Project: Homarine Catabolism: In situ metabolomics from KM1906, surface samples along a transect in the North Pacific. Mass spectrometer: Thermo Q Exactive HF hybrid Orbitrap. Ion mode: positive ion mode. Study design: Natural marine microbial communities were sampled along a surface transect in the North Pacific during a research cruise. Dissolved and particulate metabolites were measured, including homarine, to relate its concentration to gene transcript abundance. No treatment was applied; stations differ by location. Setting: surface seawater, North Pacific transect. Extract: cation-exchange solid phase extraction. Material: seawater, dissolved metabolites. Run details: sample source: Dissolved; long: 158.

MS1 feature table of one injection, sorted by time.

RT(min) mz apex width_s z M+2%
16.73 144.081 1.8e4 81 - -
16.73 261.143 1.6e4 39 - -
16.73 249.185 1.5e4 13 - -
16.75 85.051 3.2e4 27 - -
16.75 137.057 1.9e4 11 - -
16.75 159.022 1.9e4 20 - -
16.75 86.097 1.8e4 19 - -
16.75 107.061 1.6e4 27 - -
16.75 213.077 1.6e4 30 - -
16.75 421.873 1.5e4 78 - -
16.75 108.045 1.5e4 25 - -
16.76 70.041 1.7e4 23 - -
16.78 97.051 1.9e4 18 - -
16.79 100.051 1.6e4 6 - -
16.79 73.065 1.5e4 46 - -
16.81 228.105 1.7e4 104 - -
16.83 383.876 1.8e4 84 - -
16.86 277.098 2.1e4 69 - -
16.86 499.893 1.7e4 32 - -
16.86 109.076 1.5e4 14 - -
16.87 89.060 1.6e4 69 - -
16.87 136.076 1.5e4 110 - -
16.89 399.891 6.9e4 184 - -
16.89 382.877 5.9e4 185 - -
16.89 582.839 3.0e4 129 - -
16.90 344.892 2.3e4 122 - -
16.90 179.064 1.6e4 104 - -
16.92 127.087 1.8e4 115 - -
16.92 227.265 1.6e4 9 - -
16.92 61.048 1.5e4 33 - -
16.94 521.875 1.5e4 31 - -
16.95 435.951 2.2e4 38 - -
16.95 195.088 1.8e4 121 - -
16.95 125.107 1.6e4 98 - -
16.97 404.859 1.9e4 95 - -
16.97 153.127 1.5e4 36 - -
16.97 232.114 1.5e4 26 - -
17.00 227.263 1.7e4 71 - -
17.01 422.869 5.0e4 185 - -
17.01 207.018 2.2e4 71 - -
17.01 334.089 1.8e4 16 - -
17.06 72.045 1.7e4 29 - -
17.06 81.070 1.5e4 31 - -
17.08 211.169 1.6e4 18 - -
17.09 476.891 2.0e4 39 - -
17.09 101.035 1.5e4 42 - -
17.11 242.954 2.5e4 13 - -
17.11 604.821 1.6e4 41 - -
17.17 315.920 1.9e4 46 - -
17.19 124.041 2.2e4 40 - -
17.19 447.347 1.7e4 19 - -
17.19 99.044 1.6e4 39 - -
17.20 452.881 2.0e4 63 - -
17.20 123.081 1.7e4 69 - -
17.20 229.199 1.6e4 61 - -
17.20 179.064 1.5e4 5 - -
17.22 420.332 2.1e4 332 - -
17.23 482.836 2.4e4 97 - -
17.26 479.863 2.2e4 57 - -
17.26 416.861 1.8e4 35 - -
17.26 202.933 1.6e4 27 - -
17.28 129.957 1.6e4 43 - -
17.28 86.097 1.6e4 39 - -
17.30 144.927 8.1e4 115 - -
17.31 203.956 4.6e4 90 - -
17.31 164.971 1.6e4 66 - -
17.33 208.934 2.3e4 53 - -
17.33 124.041 1.5e4 15 - -
17.33 314.147 1.5e4 39 - -
17.34 186.952 2.8e4 54 - -
17.36 63.064 1.6e4 24 - -
17.37 335.978 1.9e4 48 - -
17.37 364.866 1.5e4 64 - -
17.39 142.948 5.8e4 84 - -
17.39 120.972 2.8e4 49 - -
17.39 200.968 2.0e4 54 - -
17.39 660.816 1.7e4 23 - -
17.39 298.902 1.6e4 24 - -
17.41 274.910 1.7e4 39 - -
17.42 157.122 1.7e4 125 - -
17.44 375.938 2.4e4 24 - -
17.44 502.881 2.2e4 19 - -
17.45 278.903 8.3e4 186 - -
17.45 220.925 4.8e4 64 - -
17.45 240.918 3.2e4 66 - -
17.47 321.914 3.0e4 159 - -
17.47 106.972 1.7e4 146 - -
17.47 121.101 1.7e4 34 - -
17.48 162.984 1.6e4 15 - -
17.50 162.929 8.1e4 80 - -
17.50 234.918 6.2e4 65 - -
17.50 323.910 2.4e4 17 - -
17.50 124.041 1.7e4 19 - -
17.50 261.143 1.5e4 32 - -
17.50 274.894 1.5e4 33 - -
17.51 218.936 6.1e4 99 - -
17.51 186.944 2.5e4 45 - -
17.51 250.051 2.5e4 33 - -
17.51 506.852 1.6e4 36 - -
17.51 374.903 1.6e4 14 - -
17.53 96.958 5.1e4 68 - -
17.53 351.937 1.5e4 25 - -
17.55 168.946 7.6e4 82 - -
17.55 202.922 7.1e4 58 - -
17.55 122.006 3.4e4 73 - -
17.55 230.175 1.8e4 156 - -
17.55 279.903 1.6e4 15 - -
17.55 109.076 1.5e4 49 - -
17.55 186.912 1.5e4 40 - -
17.55 296.918 1.5e4 40 - -
17.55 242.907 1.5e4 66 - -
17.55 89.060 1.5e4 23 - -
17.56 164.930 4.4e4 47 - -
17.56 136.950 3.3e4 42 - -
17.56 268.893 2.7e4 35 - -
17.56 213.278 1.6e4 49 - -
17.56 195.138 1.6e4 21 - -
17.56 295.973 1.5e4 8 - -
17.59 230.916 1.9e4 47 - -
17.59 275.928 1.7e4 39 - -
17.61 195.122 1.5e4 23 - -
17.64 101.035 1.7e4 19 - -
17.67 544.799 2.0e4 7 - -
17.67 210.196 1.7e4 29 - -
17.67 249.185 1.5e4 10 - -
17.69 156.991 2.1e4 89 - -
17.69 584.791 2.1e4 24 - -
17.69 522.817 1.7e4 22 - -
17.69 166.050 1.6e4 11 - -
17.69 112.095 1.5e4 9 - -
17.72 347.878 7.6e4 23 - -
17.72 264.892 4.0e4 19 - -
17.72 520.355 2.9e4 19 - -
17.72 344.929 2.7e4 18 - -
17.72 325.885 2.3e4 19 - -
17.72 562.809 2.3e4 25 - -
17.72 100.040 2.0e4 83 - -
17.72 211.169 1.7e4 19 - -
17.73 516.863 3.4e4 12 - -
17.73 152.128 2.2e4 66 - -
17.75 109.065 2.2e4 164 - -
17.75 517.861 2.0e4 16 - -
17.75 521.819 2.0e4 14 - -
17.75 227.260 1.9e4 24 - -
17.75 213.278 1.6e4 7 - -
17.75 164.107 1.5e4 13 - -
17.76 285.964 6.5e4 19 - -
17.76 352.936 2.6e4 20 - -
17.76 153.127 1.7e4 20 - -
17.78 278.862 6.6e4 15 - -
17.78 547.845 4.0e4 12 - -
17.78 602.746 3.7e4 14 1 -
17.78 569.827 3.3e4 14 - -
17.78 340.268 2.4e4 29 - -
17.78 302.990 2.1e4 14 - -
17.78 576.806 1.6e4 6 - -
17.78 808.632 1.5e4 6 - -
17.79 793.766 4.9e4 7 - -
17.79 798.720 4.2e4 10 - -
17.79 319.880 3.6e4 17 - -
17.79 803.676 3.5e4 9 - -
17.79 592.835 3.4e4 12 - -
17.79 788.810 3.1e4 7 - -
17.79 535.780 2.4e4 14 - -
17.79 276.964 2.3e4 10 - -
17.79 579.780 2.2e4 14 - -
17.79 128.071 1.6e4 8 - -
17.79 531.885 1.6e4 8 - -
17.79 359.872 1.5e4 17 - -
17.79 241.003 1.5e4 19 - -
17.81 502.786 7.6e4 12 - -
17.81 568.733 6.0e4 17 - -
17.81 754.757 5.5e4 7 - -
17.81 781.694 4.7e4 12 - -
17.81 542.889 4.4e4 10 - -
17.81 771.784 4.4e4 8 - -
17.81 298.959 3.4e4 13 - -
17.81 759.712 2.3e4 9 - -
17.81 786.650 2.2e4 10 - -
17.81 574.825 2.0e4 12 - -
17.81 104.107 1.6e4 26 - -
17.82 597.791 4.7e4 10 - -
17.82 341.862 4.0e4 19 - -
17.82 363.844 2.5e4 19 - -
17.82 366.911 2.3e4 19 - -
17.82 540.740 2.3e4 11 - -
17.82 258.930 2.2e4 15 - -
17.82 581.760 2.0e4 12 - -
17.82 119.085 1.5e4 11 - -
17.82 484.832 1.5e4 18 - -
17.84 151.097 2.3e4 24 - -
17.84 84.045 2.0e4 22 - -
17.84 166.050 1.7e4 66 - -
17.84 416.373 1.7e4 16 - -
17.84 562.720 1.5e4 13 - -
17.86 85.051 6.8e4 10 - -
17.86 137.057 6.4e4 4 - -
17.86 300.844 6.1e4 20 - -
17.86 159.022 6.0e4 8 - -
17.86 120.056 5.8e4 13 - -
17.86 69.045 5.3e4 6 - -
17.86 123.055 4.8e4 13 - -
17.86 382.888 4.7e4 21 - -
17.86 113.046 4.0e4 12 - -
17.86 107.061 4.0e4 6 - -
17.86 97.051 3.3e4 6 - -
17.86 144.081 3.1e4 10 - -
17.86 106.065 2.9e4 10 - -
17.86 261.143 2.8e4 19 - -
17.86 357.892 2.5e4 24 - -
17.86 124.040 2.2e4 22 - -
17.86 179.064 2.0e4 24 - -
17.86 240.069 1.9e4 11 - -
17.86 182.027 1.9e4 62 - -
17.86 120.081 1.8e4 12 - -
17.86 303.903 1.8e4 35 - -
17.86 136.076 1.7e4 51 - -
17.86 134.096 1.6e4 14 - -
17.87 96.045 7.3e4 19 - -
17.87 70.041 3.2e4 7 - -
17.87 322.826 2.8e4 22 - -
17.87 136.062 2.4e4 21 - -
17.87 86.097 2.0e4 39 - -
17.87 89.060 1.8e4 14 - -
17.87 130.065 1.8e4 32 - -
17.87 215.164 1.7e4 69 - -
17.87 108.056 1.6e4 18 - -
17.87 255.116 1.5e4 19 - -
17.89 384.829 3.4e4 23 - -
17.89 480.818 2.9e4 21 - -
17.89 640.787 2.7e4 27 - -
17.89 539.843 2.2e4 16 - -
17.89 425.856 2.1e4 24 - -
17.89 624.728 2.1e4 18 - -
17.89 232.114 1.8e4 70 - -
17.89 174.112 1.7e4 217 - -
17.89 81.070 1.7e4 47 - -
17.89 216.159 1.7e4 79 - -
17.89 337.890 1.6e4 14 - -
17.89 241.059 1.6e4 12 - -
17.89 354.099 1.5e4 6 - -
17.90 105.070 2.5e4 30 - -
17.90 369.860 2.3e4 19 - -
17.90 590.715 2.1e4 15 - -
17.90 227.262 2.0e4 11 - -
17.90 286.874 2.0e4 21 - -
17.90 170.154 1.8e4 271 - -
17.90 126.077 1.6e4 11 - -
17.92 108.045 2.7e4 15 - -
17.92 213.077 2.6e4 19 - -
17.93 328.834 8.0e4 23 - -
17.93 77.039 4.8e4 192 - -
17.93 186.149 1.8e4 163 - -
17.93 172.097 1.5e4 55 - -
17.95 662.769 2.4e4 19 - -
17.95 122.060 2.3e4 28 - -
17.95 111.044 1.8e4 117 - -
17.95 403.874 1.6e4 17 - -
17.95 156.102 1.6e4 13 - -
17.96 135.067 2.3e4 22 - -
17.96 140.143 1.9e4 6 - -
17.96 153.077 1.9e4 83 - -
17.96 265.177 1.8e4 37 - -
17.96 75.094 1.8e4 38 - -
17.96 85.040 1.6e4 16 - -
17.98 212.212 1.5e4 74 - -
17.99 129.091 2.3e4 32 - -
17.99 84.081 1.7e4 11 - -
17.99 113.096 1.5e4 13 - -
18.01 390.964 2.6e4 82 - -
18.01 197.154 1.8e4 179 - -
18.01 248.185 1.7e4 20 - -
18.01 125.107 1.6e4 39 - -
18.04 60.058 3.3e4 21 - -
18.06 214.905 1.8e4 64 - -
18.07 392.960 2.1e4 129 - -
18.07 334.090 1.8e4 16 - -
18.07 418.894 1.7e4 12 - -
18.07 123.081 1.6e4 46 - -
18.09 124.041 2.1e4 31 - -
18.10 157.086 1.6e4 83 - -
18.10 578.868 1.6e4 6 - -
18.12 211.062 1.7e4 11 - -
18.13 127.087 1.8e4 13 - -
18.15 63.064 1.5e4 11 - -
18.17 261.121 1.9e4 14 - -
18.17 198.001 1.5e4 20 - -
18.18 178.123 1.8e4 58 - -
18.18 173.081 1.6e4 37 - -
18.18 209.154 1.5e4 65 - -
18.20 93.070 1.7e4 60 - -
18.20 165.068 1.5e4 9 - -
18.21 166.064 2.2e4 48 - -
18.23 206.140 1.8e4 15 - -
18.23 101.035 1.5e4 11 - -
18.23 222.950 1.5e4 6 - -
18.24 335.978 1.6e4 29 - -
18.27 362.929 1.9e4 24 - -
18.27 227.257 1.8e4 63 - -
18.27 139.050 1.7e4 16 - -
18.29 387.912 2.1e4 12 - -
18.29 72.045 1.7e4 23 - -
18.31 359.881 8.7e4 10 - -
18.31 408.800 3.5e4 13 - -
18.31 442.814 2.6e4 12 - -
18.31 420.832 2.4e4 10 - -
18.31 140.107 1.7e4 45 - -
18.31 578.868 1.7e4 22 - -
18.31 356.279 1.7e4 44 - -
18.31 109.076 1.6e4 26 - -
18.31 156.077 1.5e4 30 - -
18.32 386.818 6.9e4 13 - -
18.32 464.796 1.8e4 10 - -
18.32 211.169 1.6e4 47 - -
18.32 252.045 1.6e4 10 - -
18.32 370.982 1.5e4 4 - -
18.34 430.782 1.6e4 7 - -
18.34 170.118 1.5e4 13 - -
18.35 158.118 1.5e4 23 - -
18.38 103.087 6.2e4 6 - -
18.40 475.893 2.2e4 85 - -
18.40 106.972 1.7e4 21 - -
18.43 300.928 2.3e4 68 - -
18.43 340.267 1.6e4 21 - -
18.45 473.897 2.1e4 63 - -
18.48 456.883 2.4e4 31 - -
18.48 506.853 1.7e4 47 - -
18.49 81.070 1.6e4 18 - -
18.49 582.839 1.5e4 52 - -
18.51 86.061 8.1e4 7 - -
18.51 140.082 2.4e4 26 - -
18.51 214.984 2.1e4 26 - -
18.56 124.041 2.1e4 10 - -
18.56 195.088 1.5e4 12 - -
18.56 357.973 1.5e4 36 - -
18.56 303.903 1.5e4 22 - -
18.57 164.971 2.0e4 57 - -
18.57 440.906 1.9e4 166 - -
18.57 73.065 1.7e4 98 - -
18.59 109.076 1.7e4 77 - -
18.59 420.332 1.5e4 13 - -
18.59 84.045 1.5e4 23 - -
18.60 159.022 1.8e4 17 - -
18.60 383.876 1.7e4 37 - -
18.60 107.061 1.7e4 15 - -
18.60 462.146 1.6e4 25 - -
18.60 176.961 1.6e4 26 - -
18.62 178.986 2.9e4 60 - -
18.62 207.018 2.1e4 23 - -
18.62 97.051 1.7e4 22 - -
18.62 416.373 1.6e4 14 - -
18.63 193.002 2.9e4 28 - -
18.63 294.972 1.9e4 47 - -
18.63 504.862 1.7e4 16 - -
18.63 105.070 1.7e4 18 - -
18.63 135.067 1.6e4 33 - -
18.63 100.051 1.5e4 49 - -
18.65 308.886 1.7e4 7 - -
18.66 158.096 1.6e4 6 - -
18.66 379.901 1.6e4 24 - -
18.66 99.044 1.6e4 8 - -
18.66 170.118 1.5e4 28 - -
18.68 412.889 1.6e4 15 - -
18.68 210.930 1.5e4 44 - -
18.71 72.045 1.5e4 96 - -
18.73 175.119 7.6e4 35 - -
18.76 197.154 1.5e4 62 - -
18.79 438.843 1.6e4 14 - -
18.81 420.332 1.6e4 15 - -
18.81 75.094 1.5e4 26 - -
18.82 124.041 1.8e4 22 - -
18.85 170.154 2.0e4 37 - -
18.85 189.113 1.7e4 23 - -
18.85 173.081 1.7e4 18 - -
18.87 250.892 1.5e4 28 - -
18.90 158.118 1.6e4 67 - -
18.90 312.040 1.6e4 35 - -
18.90 137.096 1.6e4 8 - -
18.93 462.147 1.6e4 33 - -
18.93 216.159 1.5e4 42 - -
18.95 323.910 1.8e4 110 - -
18.96 294.972 2.0e4 37 - -
18.96 522.872 1.7e4 37 - -
18.96 328.834 1.7e4 7 - -
18.98 334.090 1.8e4 67 - -
18.98 438.843 1.6e4 10 - -
18.99 209.154 1.7e4 35 - -
19.04 303.903 1.5e4 20 - -
19.07 138.091 1.6e4 61 - -
19.09 124.041 1.8e4 26 - -
19.09 420.332 1.5e4 20 - -
19.09 316.188 1.5e4 44 - -
19.12 398.913 2.2e4 168 - -
19.13 174.112 1.7e4 107 - -
19.13 195.122 1.6e4 36 - -
19.16 421.873 1.6e4 83 - -
19.16 480.858 1.6e4 29 - -
19.16 210.930 1.5e4 22 - -
19.18 111.044 1.9e4 68 - -
19.20 81.070 1.6e4 52 - -
